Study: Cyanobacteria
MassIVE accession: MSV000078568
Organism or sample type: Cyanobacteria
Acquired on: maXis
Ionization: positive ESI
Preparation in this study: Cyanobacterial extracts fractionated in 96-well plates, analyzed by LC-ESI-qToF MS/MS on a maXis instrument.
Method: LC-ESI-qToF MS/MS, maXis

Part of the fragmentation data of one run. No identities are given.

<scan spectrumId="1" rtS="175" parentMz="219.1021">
<productMz>107.9622 113.9642 115.0546 117.0056 118.9730 122.0564 123.0474 134.9563 135.9304 142.9810 159.1174 166.9363 168.9252 170.0365 170.0546 172.0329 172.8745 174.0016 174.0751 178.0523 178.9431 179.9633 184.0267 186.9325 200.9183 201.0062 202.9949 217.1042 219.0981</productMz>
<intensity>7 7 7 7 7 12 7 5 8 7 9 6 6 11 8 7 10 6 9 9 6 7 6 9 7 7 8 20 100</intensity>
</scan>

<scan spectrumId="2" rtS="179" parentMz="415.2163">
<productMz>109.0651 133.0842 153.0922 187.1420 219.0989 220.0953 221.1169 222.0827 223.0930 233.1562 237.1072 251.1098 259.9703 273.0309 276.9784 295.1234 302.1363 325.1640 327.1049 356.9384 370.8442 375.1465 413.2138</productMz>
<intensity>5 6 9 5 100 11 9 7 12 5 7 6 7 6 7 8 8 5 8 5 6 5 6</intensity>
</scan>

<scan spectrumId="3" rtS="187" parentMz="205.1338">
<productMz>95.0838 97.9719 115.0760 119.0077 122.0977 128.0628 132.9420 135.0801 140.9133 146.8094 151.0160 151.0380 152.9495 153.0086 160.1081 162.9751 163.1140 164.0227 164.1094 174.9718 178.1209 179.1224 180.9697 184.0726 186.0356 187.1094 189.1678 190.0668 194.0497 196.1333 202.0149 203.1481 205.1315</productMz>
<intensity>2 2 3 2 2 2 2 1 2 1 2 2 2 2 2 3 2 2 1 1 51 5 1 2 2 2 2 2 2 6 2 2 100</intensity>
</scan>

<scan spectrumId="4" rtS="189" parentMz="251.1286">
<productMz>117.8834 127.0714 139.1090 140.1417 153.0506 153.0848 159.1198 161.0942 170.9538 173.0603 180.0604 183.1071 187.0249 187.0767 201.0485 208.0737 217.1335 219.0352 233.9378 247.0170 249.1110 249.1472 251.1251</productMz>
<intensity>4 4 3 3 5 3 3 3 3 3 3 3 3 3 3 3 3 3 3 3 3 18 100</intensity>
</scan>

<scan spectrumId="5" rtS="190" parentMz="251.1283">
<productMz>101.0673 133.0636 133.1032 138.0432 139.0741 140.1443 141.1567 144.9081 147.0772 148.9854 153.0517 154.0504 154.9845 163.1089 173.1285 180.0978 190.9376 191.9648 205.1206 205.1757 205.7663 208.1140 226.8927 233.0499 235.1378 243.1286 249.1459 251.1259</productMz>
<intensity>1 1 1 1 1 1 1 1 1 1 5 1 1 1 1 1 1 1 1 2 1 1 1 1 1 1 37 100</intensity>
</scan>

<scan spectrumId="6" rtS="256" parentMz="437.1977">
<productMz>163.0962 173.9098 176.1110 181.1277 182.0849 235.1389 259.1527 284.9686 289.0925 300.9337 320.1945 326.1375 329.1565 335.0177 353.1172 363.8986 367.2420 371.2901 396.2761 415.2138 435.2320</productMz>
<intensity>72 78 55 60 58 65 60 66 66 77 60 68 60 68 58 75 75 68 100 89 51</intensity>
</scan>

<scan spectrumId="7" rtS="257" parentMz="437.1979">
<productMz>169.0904 181.1221 195.1017 236.1347 243.9391 277.9966 298.8826 313.1563 344.2716 345.1880 350.8988 354.0974 355.8862 356.8843 359.1565 367.2585 368.2509 368.8852 391.1260 393.2426 394.8388 398.8870 406.2267 412.8281 417.2681 421.8177 422.2838 423.7903 435.1911 435.3652 437.1920</productMz>
<intensity>6 8 6 6 6 5 6 6 7 6 7 7 7 7 7 7 7 6 7 7 6 6 11 6 7 8 6 7 8 9 100</intensity>
</scan>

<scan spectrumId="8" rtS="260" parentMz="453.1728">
<productMz>142.9525 156.1064 170.1091 172.0094 209.1202 210.1201 226.1468 265.9216 266.9092 292.8848 293.1369 301.1236 315.0052 321.1711 328.8759 330.9716 332.7628 339.1834 342.0559 342.1848 345.1587 367.0185 368.8434 370.8912 377.2350 391.2247 392.8680 412.8405 416.8659 434.1496 450.2028 450.8773 453.1670</productMz>
<intensity>6 7 6 8 7 6 6 8 6 7 7 6 7 6 6 8 7 6 9 6 6 6 8 7 6 6 7 6 7 6 5 4 100</intensity>
</scan>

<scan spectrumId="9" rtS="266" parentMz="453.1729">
<productMz>238.9078 253.2559 301.1766 317.8943 328.8748 335.1196 373.1754 373.9832 382.0398 394.1749 397.0092 414.2571 415.1569 453.1677</productMz>
<intensity>2 1 2 2 1 2 1 2 2 1 2 2 2 100</intensity>
</scan>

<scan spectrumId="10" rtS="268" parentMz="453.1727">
<productMz>210.1057 265.9054 277.7940 331.8811 339.1681 374.8999 375.1890 396.9895 414.2653 451.2559 453.1678</productMz>
<intensity>6 5 5 6 5 5 5 5 5 5 100</intensity>
</scan>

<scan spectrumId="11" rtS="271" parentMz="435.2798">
<productMz>93.0686 101.0599 144.0821 145.0914 163.1117 166.0121 180.0621 195.0689 198.0938 205.1418 267.1308 279.1163 280.8657 288.9156 289.8582 291.1065 301.0102 301.8464 317.1679 322.8753 325.1108 345.8141 365.8876 372.9223 376.3586 387.2868 399.3055 403.2532 403.3005 404.8849 405.2719 409.2861 414.9144 433.2647 435.2759</productMz>
<intensity>9 9 22 6 8 8 9 7 7 8 8 9 7 7 8 7 9 7 8 8 9 7 7 8 7 9 8 19 9 7 8 7 7 6 100</intensity>
</scan>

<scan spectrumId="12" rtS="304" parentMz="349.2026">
<productMz>125.9880 133.9791 169.0338 193.0863 213.1142 219.1298 232.8953 240.1649 272.9261 273.7027 278.8968 280.8980 282.8997 303.2657 306.9787 309.1586 310.9003 326.0336 329.0016 347.1747 347.2133 349.1999</productMz>
<intensity>5 5 5 5 7 4 5 5 4 5 4 5 5 4 5 6 5 6 5 4 4 100</intensity>
</scan>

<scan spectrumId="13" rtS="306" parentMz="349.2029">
<productMz>99.0804 198.9574 205.0876 207.1019 214.9281 268.9261 287.1198 289.9360 307.1565 307.2612 308.2668 309.2145 327.1090 329.0052 347.0152 347.1943 347.6670 349.1980</productMz>
<intensity>3 3 5 3 4 4 3 3 3 3 3 3 3 4 4 4 3 100</intensity>
</scan>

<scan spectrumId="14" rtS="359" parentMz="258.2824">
<productMz>54.0436 96.0879 135.0455 140.1465 141.0764 169.0336 176.2167 176.9573 178.9872 180.9831 185.1436 188.9859 189.1241 202.0207 207.1763 211.2064 215.9446 219.1004 223.1311 240.2649 242.9550 256.1615 256.2631 256.3007 258.2802</productMz>
<intensity>6 5 4 5 7 6 5 4 7 5 5 4 7 5 6 5 5 4 5 10 5 5 29 26 100</intensity>
</scan>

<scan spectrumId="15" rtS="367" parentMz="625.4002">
<productMz>161.0741 249.1834 287.1461 292.8951 295.1612 305.1260 311.1667 312.9598 330.8563 371.1604 375.2045 430.1151 511.8344 512.7625 542.0772 543.1528 622.1716 623.3127</productMz>
<intensity>85 57 64 69 69 84 69 57 59 43 75 51 66 64 67 61 57 100</intensity>
</scan>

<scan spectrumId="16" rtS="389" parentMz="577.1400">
<productMz>149.0238 151.0308 175.0351 193.0458 226.9474 238.9173 249.0893 266.1848 273.1497 288.9158 295.0623 359.0805 371.1868 385.0882 385.1353 405.9466 411.1013 420.8216 439.1533 474.5450 476.3721 492.3068 493.8271 496.7018 507.1360 526.8249 541.3411 549.8113 571.7360 573.4340 574.3374 577.1347</productMz>
<intensity>27 6 5 12 5 5 5 6 6 4 5 6 7 17 5 5 6 4 7 5 6 5 4 6 3 5 4 5 6 3 5 100</intensity>
</scan>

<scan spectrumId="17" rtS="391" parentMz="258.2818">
<productMz>95.0857 109.1026 145.9810 159.8237 169.0594 179.9910 180.9884 182.0852 183.1449 188.1181 190.9761 191.9455 197.0863 198.9320 207.1791 240.2653 255.1091 256.2659 256.3000 258.2788</productMz>
<intensity>5 4 3 4 5 3 4 4 4 4 4 5 4 3 4 5 3 10 21 100</intensity>
</scan>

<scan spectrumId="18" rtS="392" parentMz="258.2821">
<productMz>94.1178 103.0782 135.0515 145.0184 154.0518 167.1087 176.0529 185.1354 189.1651 207.1747 223.1290 236.0921 237.9245 240.2624 256.2578 256.2981 258.2785</productMz>
<intensity>5 8 5 5 4 6 5 4 4 5 5 6 5 4 11 25 100</intensity>
</scan>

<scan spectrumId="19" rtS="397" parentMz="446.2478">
<productMz>133.0842 189.1211 199.0665 214.1755 219.0910 220.0613 226.9560 235.1295 269.1769 286.1286 291.8907 299.1407 307.9552 320.1372 331.1524 333.2383 350.4328 361.0260 363.1582 379.2785 383.1481 384.1119 385.2752 393.6887 397.6834 399.2567 400.1361 400.8969 401.1607 403.0277 419.1688 420.2290 438.0437 440.0163 443.0483 446.2429</productMz>
<intensity>1 1 1 1 1 1 1 1 1 1 1 1 1 1 1 1 1 1 1 1 1 1 1 2 1 1 1 1 1 1 2 1 1 1 1 100</intensity>
</scan>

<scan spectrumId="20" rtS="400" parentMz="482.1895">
<productMz>228.1327 230.9310 285.0728 343.2314 344.9999 348.1753 392.8998 423.2214 443.0908 463.2531 478.0130 479.2935 480.2240 480.2741 482.1830</productMz>
<intensity>10 9 12 8 8 8 9 10 10 8 6 9 8 25 100</intensity>
</scan>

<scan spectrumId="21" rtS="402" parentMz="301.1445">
<productMz>105.0701 179.1084 187.0443 197.9704 205.9635 211.1573 211.8578 213.1722 222.0266 223.1282 242.1461 245.0786 245.2032 258.2758 258.9127 273.0543 299.3011 301.1424</productMz>
<intensity>5 6 6 5 5 7 5 5 5 6 7 5 5 5 6 7 4 100</intensity>
</scan>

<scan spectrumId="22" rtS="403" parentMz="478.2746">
<productMz>154.0593 162.0330 191.0313 197.1004 217.0487 232.1212 235.1025 237.0259 296.1299 299.1378 301.1393 327.9337 347.2551 360.8905 365.1339 369.1955 377.2469 378.1559 378.3882 389.1335 408.8752 415.7983 419.1981 441.2783 441.2847 441.7723 442.2885 443.2963 452.2671 453.9829 455.0310 458.1015 460.2352 465.1874 476.3015 478.2692</productMz>
<intensity>2 2 2 2 2 2 2 2 2 2 1 2 2 2 2 2 2 2 3 1 2 2 2 2 4 4 2 1 2 2 1 2 2 1 2 100</intensity>
</scan>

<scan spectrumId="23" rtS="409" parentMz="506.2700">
<productMz>108.0574 152.0598 164.1059 188.0718 192.1053 218.1169 226.9558 242.9239 251.2141 301.1997 305.1295 336.8636 344.2535 351.8991 370.2707 394.4320 436.2715 439.1614 442.9358 445.8350 449.3220 486.3716 504.2688 506.2656</productMz>
<intensity>16 9 9 9 8 7 8 8 9 8 9 9 8 8 8 9 8 9 9 9 6 9 9 100</intensity>
</scan>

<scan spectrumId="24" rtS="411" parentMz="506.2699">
<productMz>128.0382 138.0972 142.0688 150.0979 164.1039 165.0467 165.1109 166.0839 171.0270 187.1070 192.0975 197.0754 226.9530 235.1484 241.0387 301.1828 324.2607 341.2104 363.3260 370.2673 371.1658 381.1927 392.2653 396.6887 417.2975 422.2316 426.2782 434.2373 442.2829 446.2432 458.1572 460.2214 462.1705 486.8946 504.2746 506.2654</productMz>
<intensity>4 4 4 3 4 3 4 5 4 3 4 4 4 4 4 3 3 3 4 4 4 3 4 3 3 5 3 6 3 4 3 3 4 3 4 100</intensity>
</scan>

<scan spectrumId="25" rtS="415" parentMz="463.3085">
<productMz>71.9030 135.0524 147.1183 158.9669 182.1014 183.9134 212.2055 215.0826 275.1268 285.0829 337.1537 377.1887 378.2100 381.2041 424.2170 460.2765</productMz>
<intensity>84 75 84 70 75 86 77 79 75 66 100 91 64 79 73 98</intensity>
</scan>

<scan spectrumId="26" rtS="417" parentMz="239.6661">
<productMz>101.9516 151.0931 180.1219 189.1021 204.1246 214.1262 218.1385 218.9852 223.1012 225.1459 229.0926 232.1423 237.1483</productMz>
<intensity>55 52 49 41 49 61 67 42 37 100 38 49 37</intensity>
</scan>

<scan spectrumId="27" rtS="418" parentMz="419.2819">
<productMz>143.0596 162.9844 184.2158 189.7870 199.0928 207.1074 212.9802 220.9304 226.9497 229.0866 246.2731 250.8891 262.0992 293.1233 300.9146 309.1582 319.2203 333.1695 341.6696 350.8916 353.2082 357.1981 368.3275 381.1844 383.1922 416.8944 417.0925 417.3062 417.3456 417.6547 419.2767</productMz>
<intensity>1 1 1 1 1 1 1 1 1 1 1 1 1 1 1 1 1 1 1 1 1 1 1 1 1 1 1 2 1 1 100</intensity>
</scan>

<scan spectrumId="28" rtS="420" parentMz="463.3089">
<productMz>134.0942 155.0626 156.0771 199.0993 243.1163 259.0823 264.1558 292.2006 337.1569 347.2792 348.3016 362.1959 377.1872 384.8343 460.2607 461.2644 463.3023</productMz>
<intensity>10 5 6 10 7 8 7 7 14 6 8 7 6 7 20 13 100</intensity>
</scan>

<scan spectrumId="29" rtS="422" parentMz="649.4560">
<productMz>226.9458 235.1302 302.2131 336.1595 337.2527 341.2068 341.2656 357.1198 361.1669 362.9507 375.2454 377.8970 437.8450 442.8611 444.8360 459.2827 464.2525 472.2979 475.8731 504.8349 513.2141 520.7943 540.0040 601.2620 604.0177 629.1074 630.4160 646.4885 647.4216 649.4500</productMz>
<intensity>5 7 8 8 6 9 8 7 8 10 11 7 9 8 10 7 8 7 8 8 7 11 9 8 11 9 7 9 12 100</intensity>
</scan>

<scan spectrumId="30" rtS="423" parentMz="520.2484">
<productMz>94.0754 159.1301 168.0699 204.9992 220.0972 226.9560 241.9572 247.1613 249.1805 251.0755 251.1291 278.2058 288.9153 308.9591 311.9329 318.8607 359.2213 396.8393 399.2337 404.8607 419.1920 453.1650 455.1755 455.2647 481.1888 485.2797 487.2415 489.4759 492.2892 498.2911 498.6067 517.3665 518.2469 518.3124 518.3804 520.2438</productMz>
<intensity>4 4 4 3 3 3 4 3 6 3 3 3 3 3 3 3 3 3 5 3 3 5 3 3 3 3 4 4 3 4 4 4 4 3 5 100</intensity>
</scan>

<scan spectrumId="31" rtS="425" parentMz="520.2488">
<productMz>137.0582 156.0617 194.0830 345.2402 377.1385 432.2341 441.2827 454.8439 516.6955 517.3672 518.3210 518.3685 520.2421</productMz>
<intensity>3 2 3 2 2 4 2 3 2 3 2 2 100</intensity>
</scan>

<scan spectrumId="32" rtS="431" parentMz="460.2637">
<productMz>107.9664 147.1111 163.8495 214.1409 217.0780 220.9720 222.8993 227.0834 242.0871 257.1957 281.0712 293.1746 305.9402 315.1873 331.2362 331.9248 348.2726 349.2755 362.8516 365.1946 365.9405 375.2657 379.1589 384.1397 386.7069 396.8708 400.2402 411.2207 419.0757 433.8845 441.2410 442.9568 444.0047 458.3655 458.7562 460.2589</productMz>
<intensity>1 1 1 1 1 1 1 1 1 1 1 1 1 1 1 1 1 1 1 1 1 1 1 1 1 1 1 1 1 1 1 1 1 1 1 100</intensity>
</scan>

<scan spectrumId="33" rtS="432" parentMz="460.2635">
<productMz>177.1190 183.1371 185.0707 200.9502 213.8878 219.0592 219.0975 226.9471 243.9490 246.9643 248.1261 292.2351 311.2339 313.0413 327.1884 338.1951 345.1187 346.8438 354.2220 376.1618 378.8688 379.1710 397.1686 402.2740 408.0309 420.1893 439.2788 439.4039 447.9056 457.3780 458.2904 460.2592</productMz>
<intensity>2 2 2 2 2 2 2 2 1 2 2 2 2 1 2 1 2 2 1 2 2 2 2 1 1 2 1 2 1 1 2 100</intensity>
</scan>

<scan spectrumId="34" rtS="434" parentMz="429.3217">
<productMz>151.0799 158.9628 187.1098 197.9286 206.0580 226.9517 269.0667 271.0520 315.1896 329.1679 383.2085 389.2405 391.1507 402.0665 406.8498 413.2094 426.2691 426.7523 427.2971 429.3192</productMz>
<intensity>6 9 5 4 5 12 4 4 5 4 5 4 5 5 4 4 4 7 5 100</intensity>
</scan>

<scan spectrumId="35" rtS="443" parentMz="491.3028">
<productMz>136.0468 153.0581 153.1271 157.0806 170.0498 198.0877 213.0737 232.1246 259.0828 263.1157 278.8936 288.9227 289.1540 304.2407 311.2586 331.8601 338.1733 350.8961 370.1335 376.3228 378.8767 410.8421 414.8740 439.0787 447.2616 447.3289 449.1493 452.0518 476.3857 488.3630 489.2936 489.3361 491.2988</productMz>
<intensity>3 2 3 2 2 3 3 2 3 3 2 2 3 2 3 2 3 3 2 4 4 3 3 3 2 2 3 3 3 5 2 2 100</intensity>
</scan>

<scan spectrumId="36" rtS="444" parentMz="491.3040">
<productMz>111.1160 169.0570 183.9108 184.0647 207.0991 220.9425 262.8959 280.1045 288.9262 289.1570 293.8874 294.8811 310.1917 321.1607 322.0602 345.2367 351.1977 368.3967 376.3176 377.3347 377.8813 380.1674 381.2004 392.2809 392.3242 399.3052 424.9308 426.2283 442.1950 451.2730 456.2297 463.5191 488.3613 489.3240 489.3846 491.2975</productMz>
<intensity>2 3 2 3 3 2 2 3 7 2 3 3 2 3 3 3 2 2 14 3 3 3 3 3 3 3 3 3 2 3 3 3 3 3 3 100</intensity>
</scan>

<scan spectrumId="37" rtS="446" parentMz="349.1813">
<productMz>95.0878 137.0934 152.1115 156.1465 158.8542 160.1285 187.1451 246.1174 253.2120 270.3185 273.1170 284.7574 309.1692 313.8482 314.2821 314.9387 333.2028 333.2791 334.2791 335.2222 347.1820 347.2251 349.1787</productMz>
<intensity>4 5 4 4 5 5 5 3 4 4 4 5 3 4 4 4 4 7 4 5 3 3 100</intensity>
</scan>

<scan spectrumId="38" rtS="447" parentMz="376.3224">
<productMz>119.0862 133.0916 143.0838 153.1346 173.1342 185.8244 203.1713 220.9340 222.1294 234.9595 238.9116 259.1663 263.1579 311.0833 336.9777 343.2285 374.1075 374.2404 376.3191</productMz>
<intensity>7 8 6 8 7 6 7 7 6 8 8 8 6 6 9 7 6 12 100</intensity>
</scan>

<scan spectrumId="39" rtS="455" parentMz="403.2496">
<productMz>167.1423 184.1052 226.9622 249.8784 268.0781 291.1138 292.1191 293.1406 294.1262 311.2933 321.2355 326.7886 341.0742 374.2976 395.0016 399.2455 400.3030 401.2633 403.2459</productMz>
<intensity>4 3 4 3 4 3 3 4 4 4 3 4 4 3 4 4 4 5 100</intensity>
</scan>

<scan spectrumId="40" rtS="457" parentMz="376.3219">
<productMz>107.9703 116.0773 128.0604 137.1093 141.0124 158.9660 176.9781 182.9804 195.1211 220.0610 226.9554 243.9203 243.9421 262.8992 263.1213 264.1278 279.1886 294.0471 301.9631 304.7363 306.1416 311.1523 311.2626 316.2193 335.1739 342.7111 351.2455 373.1635 374.1675 374.2198 374.2985 376.3188</productMz>
<intensity>2 2 2 2 2 2 2 2 2 2 2 2 2 1 2 1 2 2 2 2 2 2 2 2 2 2 2 2 1 3 3 100</intensity>
</scan>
